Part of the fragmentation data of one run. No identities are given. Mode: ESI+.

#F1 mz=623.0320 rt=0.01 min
269.9231 5
287.9343 5
289.9297 8
290.9149 5
329.9482 6
331.9440 14
333.9403 5
351.9511 10
353.9467 5
373.9570 5
393.9639 26
395.9593 5
413.9710 17
415.9660 15
455.9827 22
457.9784 7
475.9899 24
477.9857 41
540.0042 100
541.0059 9
558.0146 35
623.0319 82

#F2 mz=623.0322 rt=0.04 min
269.9234 5
287.9342 5
289.9310 8
290.9142 6
291.9266 4
329.9485 4
331.9436 13
351.9499 9
353.9464 5
373.9560 5
393.9633 23
395.9597 4
413.9710 15
415.9662 14
455.9828 20
457.9794 7
475.9897 23
477.9848 38
540.0040 100
541.0056 9
558.0150 33
623.0320 78

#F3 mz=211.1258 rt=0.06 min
70.0299 61
72.0088 9
86.0642 16
92.9887 11
98.0290 44
104.9821 8
111.9981 7
114.0626 38
116.9831 8
122.9961 15
125.0420 8
127.0598 8
134.9963 13
138.1020 82
153.0417 14
154.0496 100
155.0561 10
155.1304 21
166.1008 10
183.1282 37
194.0974 8
211.1257 84

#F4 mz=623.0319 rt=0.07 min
269.9228 5
287.9342 4
289.9303 7
290.9147 5
291.9264 5
329.9473 5
331.9436 14
351.9505 10
353.9468 5
373.9555 5
393.9630 25
395.9589 4
413.9707 15
415.9667 16
455.9829 21
457.9796 6
475.9900 24
477.9853 38
540.0039 100
541.0073 9
558.0154 31
623.0313 82

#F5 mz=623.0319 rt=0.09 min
269.9231 5
287.9348 5
289.9311 7
290.9151 5
291.9265 4
329.9486 4
331.9438 14
333.9405 5
351.9507 9
353.9459 5
373.9566 5
393.9632 24
413.9709 17
415.9665 14
455.9827 21
457.9786 7
475.9894 23
477.9849 39
540.0038 100
541.0067 8
558.0148 33
623.0313 80

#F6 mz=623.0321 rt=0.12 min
269.9230 6
289.9306 8
290.9146 5
291.9262 5
329.9469 5
331.9437 14
333.9390 5
351.9508 10
353.9461 5
373.9559 5
393.9633 25
395.9587 5
413.9705 16
415.9656 16
455.9825 21
457.9775 6
475.9889 24
477.9854 39
540.0040 100
541.0057 9
558.0151 35
623.0309 83

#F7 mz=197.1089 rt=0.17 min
70.0300 39
72.0465 15
72.9018 6
92.9875 5
98.0293 29
98.9442 13
100.0451 8
111.9558 5
111.9994 7
114.9155 5
124.0844 49
124.9917 16
132.9325 30
136.9929 9
141.1159 8
150.9450 18
153.0420 18
154.0497 100
155.0528 5
169.1106 32
180.0791 6
197.1096 29

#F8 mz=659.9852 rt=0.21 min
104.9630 14
133.9933 20
164.0056 12
172.9592 12
177.0015 11
177.0393 37
186.9740 22
191.0565 100
193.0153 13
200.0209 20
207.0327 31
213.9883 18
219.0652 70
230.9196 18
235.0421 11
244.9384 20
246.9020 13
254.8840 11
254.9675 23
281.9814 11
365.0957 20
382.0843 15

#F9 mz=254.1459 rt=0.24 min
70.0300 3
98.0292 12
122.0689 4
125.0438 22
154.0502 2
166.1114 3
167.0955 37
168.0988 3
194.1092 10
195.0930 100
196.0966 7
254.1461 8

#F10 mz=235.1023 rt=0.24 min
70.0300 5
81.0113 4
82.0192 7
83.0270 6
93.0131 6
110.0422 100
111.0450 4
121.0119 4
137.0449 3
138.0405 2
149.0469 3
154.0497 5
162.0797 17
166.0385 4
190.0769 2
207.1052 8
217.0903 8
235.1023 49

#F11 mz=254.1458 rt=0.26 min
70.0299 4
98.0292 12
122.0688 3
125.0438 23
154.0500 2
166.1113 3
167.0954 38
168.0982 3
194.1087 9
195.0930 100
196.0963 7
254.1458 8

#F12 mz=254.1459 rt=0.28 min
70.0299 5
98.0292 14
122.0690 4
125.0438 25
154.0500 3
166.1113 2
167.0955 40
168.0991 3
169.1105 2
194.1088 9
195.0931 100
196.0965 7
197.1070 2
254.1459 8

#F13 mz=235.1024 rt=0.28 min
70.0298 5
81.0112 4
82.0193 8
83.0272 6
93.0132 6
110.0422 100
111.0453 4
121.0118 4
137.0452 3
138.0407 2
146.0354 5
149.0464 3
154.0496 5
162.0797 15
166.0385 5
207.1055 7
217.0899 8
235.1023 47

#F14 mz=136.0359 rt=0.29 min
66.9933 2
82.0076 2
91.0221 3
91.9926 20
94.0086 7
109.0215 5
119.0072 100
120.0100 6
136.0358 45

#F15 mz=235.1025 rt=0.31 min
70.0296 6
81.0114 4
82.0193 9
83.0269 6
84.0479 2
93.0131 6
110.0420 100
111.0451 4
121.0115 4
128.0219 2
137.0451 3
138.0413 2
146.0356 7
149.0462 3
154.0500 5
162.0794 14
166.0387 4
207.1049 6
217.0903 7
235.1020 41

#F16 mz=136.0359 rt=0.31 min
91.9926 18
94.0085 6
109.0213 5
119.0072 100
120.0095 4
136.0359 47

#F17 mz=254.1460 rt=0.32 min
70.0299 4
84.0478 5
98.0292 12
110.0417 4
122.0688 4
124.0120 2
125.0436 21
154.0505 2
166.1113 4
167.0954 42
168.0986 4
194.1086 12
195.0928 100
196.0959 7
254.1459 9

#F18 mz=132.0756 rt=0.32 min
77.0035 10
86.0634 19
91.0116 5
91.9928 27
95.0180 3
105.0155 4
106.0354 7
108.0132 3
109.0212 5
119.0070 100

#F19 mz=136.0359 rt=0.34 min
91.0215 4
91.9927 25
94.0082 8
107.0198 4
109.0219 4
119.0072 100
120.0101 5
136.0358 37

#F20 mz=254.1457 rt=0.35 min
70.0297 4
98.0292 12
122.0690 4
125.0438 22
154.0498 2
166.1112 3
167.0953 40
168.0984 3
194.1088 12
195.0929 100
196.0963 7
254.1458 9

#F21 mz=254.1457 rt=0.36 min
70.0300 4
98.0292 14
122.0689 4
125.0437 26
154.0501 2
166.1112 4
167.0954 45
168.0986 3
194.1089 13
195.0929 100
196.0963 7
254.1459 9

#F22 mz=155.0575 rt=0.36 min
68.0143 2
70.0298 69
71.0325 5
80.0159 5
82.0316 51
83.0391 5
85.0069 13
95.0274 3
98.0286 9
99.0616 16
108.0503 6
110.0319 3
114.0133 6
124.0373 3
125.0458 4
127.0597 41
128.0619 3
136.0497 12
137.0459 3
138.0303 3
153.0416 6
155.0577 100

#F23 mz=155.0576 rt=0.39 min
70.0298 80
71.0340 4
82.0316 60
83.0389 6
85.0071 16
95.0297 2
97.0112 2
98.0286 8
99.0608 15
107.0309 3
110.0319 4
111.9957 2
114.0150 3
123.0271 3
124.0373 4
127.0594 41
130.0385 5
136.0502 4
137.0432 3
138.0279 4
153.0410 4
155.0576 100

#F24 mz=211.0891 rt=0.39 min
68.0143 10
70.0299 48
84.0110 6
84.0475 8
86.0274 30
96.0130 8
98.0290 69
110.0424 9
114.0263 75
118.0368 12
120.0163 9
125.0434 37
132.0178 6
134.0337 12
138.1019 8
146.0353 27
165.0793 29
168.0329 17
170.0485 7
193.0768 7
195.0552 8
211.0891 100

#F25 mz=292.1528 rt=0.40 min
70.0298 7
84.0114 13
84.0478 42
85.0064 11
91.0225 7
103.0232 6
107.0197 49
110.0423 20
112.0478 10
119.0217 10
120.0525 74
129.0749 16
136.0496 100
137.0526 6
146.0347 20
163.0647 8
166.0635 10
169.0751 13
202.1033 15
247.0913 8
247.1272 17
275.1255 38

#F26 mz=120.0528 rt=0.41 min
65.0020 4
77.0048 47
78.0082 5
80.9990 6
91.0228 42
92.0252 3
94.0397 2
95.0168 18
102.0164 15
103.0237 100
104.0270 18
105.0148 12
118.0368 12
120.0522 11

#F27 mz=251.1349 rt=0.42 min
70.0298 3
98.0291 9
110.0421 21
122.0690 3
125.0436 20
154.0500 3
167.0954 30
178.1125 7
194.1087 5
195.0928 100
196.0965 4
251.1345 4

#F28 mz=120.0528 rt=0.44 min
65.0039 4
77.0042 34
78.0082 2
80.9996 2
91.0219 45
92.0238 3
93.0256 2
94.0330 2
95.0171 12
102.0153 8
103.0240 100
104.0272 17
105.0147 9
117.0272 4
118.0371 15
120.0533 14

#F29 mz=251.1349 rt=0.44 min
70.0299 4
82.0190 2
83.0267 2
93.0124 2
98.0291 9
110.0421 33
122.0687 3
125.0438 21
136.0383 2
154.0498 2
166.0379 3
167.0953 30
178.1123 10
194.1086 5
195.0929 100
196.0962 4
251.1341 5

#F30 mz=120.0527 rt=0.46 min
65.0017 3
77.0047 44
78.0093 5
80.0152 2
91.0224 41
93.0387 5
95.0183 19
96.0236 3
102.0155 18
103.0240 100
104.0267 9
105.0151 18
117.0294 5
118.0373 8
120.0527 15

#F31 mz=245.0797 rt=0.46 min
70.0302 6
84.0121 3
84.0477 9
86.0637 3
110.0424 6
113.0784 2
120.0528 2
125.0437 54
129.0754 4
141.0764 4
142.0807 3
153.0417 2
153.0782 14
181.0760 100
182.0795 5
226.1453 3
245.0828 2

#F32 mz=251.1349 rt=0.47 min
70.0295 5
83.0269 2
84.0479 6
98.0294 11
110.0419 27
120.0528 6
121.0377 5
122.0683 3
125.0437 22
129.0757 3
130.9746 4
136.0498 5
148.9874 3
154.0504 3
166.0385 2
167.0950 30
178.1121 8
194.1084 4
195.0927 100
196.0966 4
251.1340 4

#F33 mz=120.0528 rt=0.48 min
65.0048 4
77.0051 47
78.0096 4
80.9993 4
91.0223 59
92.0267 4
93.0374 2
95.0187 13
102.0156 16
103.0240 100
104.0263 9
105.0145 18
117.0300 3
118.0374 12
120.0529 18

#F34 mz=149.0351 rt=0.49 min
77.0041 8
79.0214 17
91.0221 6
95.0182 17
102.0165 8
103.0242 100
104.0273 6
105.0144 12
106.0320 5
107.0187 5

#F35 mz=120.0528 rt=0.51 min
65.0011 6
77.0035 29
91.0227 52
92.0275 3
95.0181 24
102.0156 16
103.0244 100
104.0281 12
105.0152 19
106.0168 5
117.0279 5
118.0378 11
120.0517 12

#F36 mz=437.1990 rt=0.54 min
70.0298 20
84.0479 4
86.0638 4
110.0423 13
115.0577 6
127.0596 9
129.0755 6
136.0499 76
137.0531 9
147.0517 5
155.0576 11
156.0531 15
169.0759 4
169.1118 6
203.0833 100
204.0868 9
207.0937 21
209.0739 5
212.1201 11
226.1011 4
244.1138 9
269.1458 6

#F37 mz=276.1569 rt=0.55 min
70.0302 10
84.0477 30
91.0223 79
110.0417 11
112.0472 18
113.0057 15
119.0220 9
120.0528 100
121.0568 8
129.0756 15
130.0385 22
136.0498 26
146.0353 13
147.0671 15
168.0666 9
175.0645 74
186.1068 40
203.0624 13
214.1041 8
231.1320 35
259.1288 71
260.1320 8

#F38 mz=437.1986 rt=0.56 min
70.0298 21
86.0637 3
110.0421 11
115.0579 6
127.0596 10
129.0757 5
136.0497 75
137.0524 10
141.0767 3
155.0579 9
156.0532 10
169.0758 3
169.1110 5
185.0706 3
203.0833 100
204.0864 11
207.0942 22
208.0965 3
209.0753 3
212.1207 10
244.1127 4
269.1467 5

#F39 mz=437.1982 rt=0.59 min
70.0296 19
86.0633 2
110.0419 8
115.0582 5
127.0596 8
129.0753 4
136.0496 76
137.0529 9
141.0764 2
143.0927 2
155.0575 8
156.0529 9
169.1105 4
203.0833 100
204.0864 10
207.0938 23
208.0954 4
212.1206 7
226.1015 3
235.0920 2
269.1459 4

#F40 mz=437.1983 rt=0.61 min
70.0298 23
86.0642 3
110.0420 12
115.0579 6
119.0206 3
127.0597 8
129.0754 5
136.0497 81
137.0528 9
141.0769 3
155.0578 9
156.0533 11
169.0753 3
169.1104 5
203.0833 100
204.0862 11
207.0938 20
208.0945 3
212.1207 9
226.1018 3
235.0942 2
269.1463 5

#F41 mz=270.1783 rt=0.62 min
70.0297 5
84.0482 4
86.0639 6
98.0292 23
105.0402 3
109.0467 3
110.0395 5
113.0785 5
120.0524 5
129.0757 4
138.1019 11
141.0773 13
147.0302 2
155.0580 3
166.1000 14
182.1435 3
183.1283 77
184.1314 7
211.1254 100
212.1286 9
253.1501 5
270.1784 14

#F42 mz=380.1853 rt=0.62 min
70.0298 2
84.0115 4
84.0475 3
86.0637 12
95.0291 4
110.0420 92
111.0453 6
120.0523 2
127.0599 2
129.0387 4
129.0758 5
136.0484 3
141.0398 3
141.0770 2
155.0587 2
156.0531 100
157.0561 8
197.1088 16
198.1114 2
251.1339 2
269.1464 3
380.1846 14

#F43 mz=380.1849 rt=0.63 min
70.0295 3
83.0269 3
84.0115 6
84.0478 2
86.0638 13
93.0132 3
95.0291 3
110.0421 100
111.0442 6
120.0524 2
127.0599 2
129.0396 3
129.0758 5
136.0496 4
156.0531 95
157.0561 7
166.0384 2
197.1082 17
198.1120 3
251.1345 2
269.1459 4
380.1848 12

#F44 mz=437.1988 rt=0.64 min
70.0299 20
86.0637 5
110.0421 20
115.0588 7
120.0528 4
127.0596 12
129.0755 7
136.0498 76
137.0531 8
141.0776 5
155.0579 15
156.0532 23
169.0755 4
169.1116 8
187.0872 4
201.1033 5
203.0833 100
204.0871 9
207.0939 19
212.1203 14
226.1017 5
269.1460 7

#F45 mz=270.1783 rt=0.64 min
70.0298 3
84.0479 3
86.0634 4
98.0292 24
105.0396 2
110.0332 4
113.0789 6
120.0530 4
138.1019 11
141.0773 13
155.0582 2
165.1164 3
166.1002 14
182.1440 2
183.1282 75
184.1315 7
210.1411 2
211.1254 100
212.1283 9
253.1503 4
270.1776 14

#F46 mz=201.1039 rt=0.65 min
84.0476 4
86.0635 24
91.0223 16
98.9443 8
103.0253 4
114.0629 6
115.0258 33
117.0295 20
118.0372 100
126.0632 7
128.0807 9
130.0381 22
132.0543 24
142.0401 20
143.0477 43
144.0556 24
146.0354 53
153.0782 5
159.0684 11
170.0374 17
173.1078 4
188.0501 6

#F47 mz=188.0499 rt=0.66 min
91.0225 25
103.0241 2
115.0257 44
116.0315 8
117.0298 20
118.0371 100
119.0405 6
127.0270 2
142.0399 25
143.0479 76
144.0550 22
146.0354 27
155.0370 3
170.0379 10

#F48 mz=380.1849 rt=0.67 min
70.0298 2
83.0272 2
84.0115 5
86.0637 11
93.0134 3
95.0290 3
110.0421 91
111.0447 7
120.0518 2
129.0393 3
129.0755 3
136.0492 5
156.0530 100
157.0556 7
188.0497 4
197.1082 19
198.1118 2
251.1342 2
269.1464 3
380.1838 13

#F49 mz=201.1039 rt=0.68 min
91.0224 14
103.0239 2
115.0257 30
116.0312 3
117.0299 22
118.0370 100
130.0384 20
132.0546 24
142.0399 22
143.0479 47
144.0558 26
146.0353 48
155.0369 2
159.0682 9
170.0377 12
188.0503 5

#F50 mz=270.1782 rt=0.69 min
70.0293 2
86.0639 5
98.0292 27
110.0315 5
112.0582 2
113.0786 8
138.1020 12
141.0771 13
155.0574 2
165.1156 2
166.0998 15
182.1440 3
183.1281 82
184.1316 7
210.1410 2
211.1254 100
212.1290 9
253.1504 5
270.1776 14

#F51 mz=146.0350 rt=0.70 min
65.0032 5
89.0065 7
90.0139 8
91.0224 100
92.0261 5
103.0235 4
111.9935 4
113.0003 8
115.0258 25
116.0296 7
117.0293 77
118.0367 54
119.0385 3
127.0264 6
128.0227 4
129.0300 2
142.0399 6
143.0478 34
144.0547 30

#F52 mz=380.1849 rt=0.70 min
70.0297 2
83.0270 2
84.0116 4
86.0640 12
93.0132 2
95.0290 3
110.0422 85
111.0443 6
120.0529 2
129.0395 3
129.0757 4
136.0498 3
146.0358 3
156.0532 100
157.0556 8
188.0498 6
197.1093 16
198.1115 2
251.1344 2
269.1465 3
380.1852 12

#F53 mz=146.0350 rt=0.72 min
65.0021 3
89.0068 5
90.0136 7
91.0223 100
92.0264 5
103.0251 3
113.0014 3
115.0257 24
116.0294 9
117.0292 87
118.0367 57
119.0398 5
127.0263 5
128.0231 4
142.0408 5
143.0476 30
144.0549 28
146.0366 3

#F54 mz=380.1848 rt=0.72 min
70.0300 2
84.0116 4
84.0480 2
86.0638 13
93.0130 2
95.0289 3
110.0421 87
111.0451 6
120.0531 3
129.0388 3
129.0759 4
136.0498 3
141.0402 2
146.0357 3
156.0530 100
157.0555 7
173.1067 2
188.0503 6
197.1087 17
198.1125 3
269.1461 4
380.1844 14

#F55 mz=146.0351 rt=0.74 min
65.0030 4
89.0065 7
90.0148 8
91.0224 100
92.0254 4
103.0246 3
113.0015 3
115.0256 25
116.0295 6
117.0291 85
118.0366 58
119.0398 3
127.0273 3
128.0226 4
129.0269 2
142.0395 7
143.0477 25
144.0551 29
146.0346 2

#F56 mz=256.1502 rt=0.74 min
70.0297 88
84.0478 40
86.0639 13
110.0417 12
115.0567 7
120.0532 9
127.0596 69
129.0756 39
130.0598 45
147.0881 63
148.0904 5
155.0574 31
167.0957 5
183.1277 45
195.0932 18
209.1096 9
211.1257 9
226.1374 20
227.1237 5
244.1494 100
245.1530 11
254.1458 4

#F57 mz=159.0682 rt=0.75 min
89.0068 3
90.0141 3
91.0221 4
92.9886 2
98.9445 5
103.0244 5
105.0396 6
115.0255 58
116.0234 10
117.0288 100
118.0354 6
130.0384 84
131.0440 8
132.0544 51
133.0576 3
140.0233 9
141.0307 2
142.0401 25
143.0471 9
144.0421 2
157.0527 4
159.0678 10

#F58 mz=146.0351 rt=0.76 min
65.0028 5
89.0062 7
90.0136 8
91.0224 100
92.0259 4
103.0244 5
115.0255 25
116.0284 9
117.0291 88
118.0367 65
119.0408 3
127.0275 6
128.0257 4
142.0391 6
143.0476 36
144.0551 27
146.0343 2

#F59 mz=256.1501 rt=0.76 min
70.0300 76
71.0331 4
84.0481 35
86.0639 12
110.0423 8
115.0580 6
120.0528 6
127.0596 64
128.0636 4
129.0753 42
130.0597 50
147.0878 72
148.0902 4
155.0574 29
183.1278 41
195.0928 12
209.1103 6
211.1253 10
226.1378 17
227.1198 5
244.1494 100
245.1521 10

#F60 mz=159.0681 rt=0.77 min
90.0138 4
91.0219 4
92.9893 4
98.9443 6
103.0245 7
105.0399 8
115.0255 71
116.0246 11
116.9579 2
117.0291 100
118.0338 6
130.0386 93
131.0432 9
132.0542 58
133.0571 5
140.0240 14
141.0307 3
142.0397 23
143.0473 12
144.0459 2
157.0528 4
159.0679 11

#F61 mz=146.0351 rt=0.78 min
65.0025 5
89.0065 8
90.0135 5
91.0223 100
92.0246 3
103.0236 3
115.0258 24
116.0288 8
117.0292 84
118.0370 64
119.0393 5
127.0266 4
128.0245 4
142.0400 5
143.0476 32
144.0553 24

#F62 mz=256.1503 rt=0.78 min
70.0297 76
84.0480 39
86.0641 12
98.0296 4
110.0417 10
115.0582 5
120.0525 5
127.0596 64
128.0614 4
129.0757 46
130.0593 55
147.0879 70
148.0911 4
155.0582 31
183.1282 42
184.1310 4
195.0937 8
209.1101 8
211.1247 10
226.1373 17
244.1493 100
245.1523 10

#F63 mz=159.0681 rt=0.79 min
89.0062 3
90.0148 4
91.0224 5
98.9451 4
103.0240 6
105.0388 5
115.0257 65
116.0235 13
116.9568 2
117.0291 100
118.0347 7
130.0388 88
131.0440 10
132.0542 70
133.0576 5
140.0244 13
141.0322 4
142.0396 30
143.0461 10
157.0531 6
159.0681 14

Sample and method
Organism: Staphylococcus sp.
Acquired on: impact HD
Sample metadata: extract: SPE HLB, 100% MeOH elution; medium: TSB; material: culture extract of skin isolate; setting: human skin isolate
Study: Human Skin Microbiome Isolates
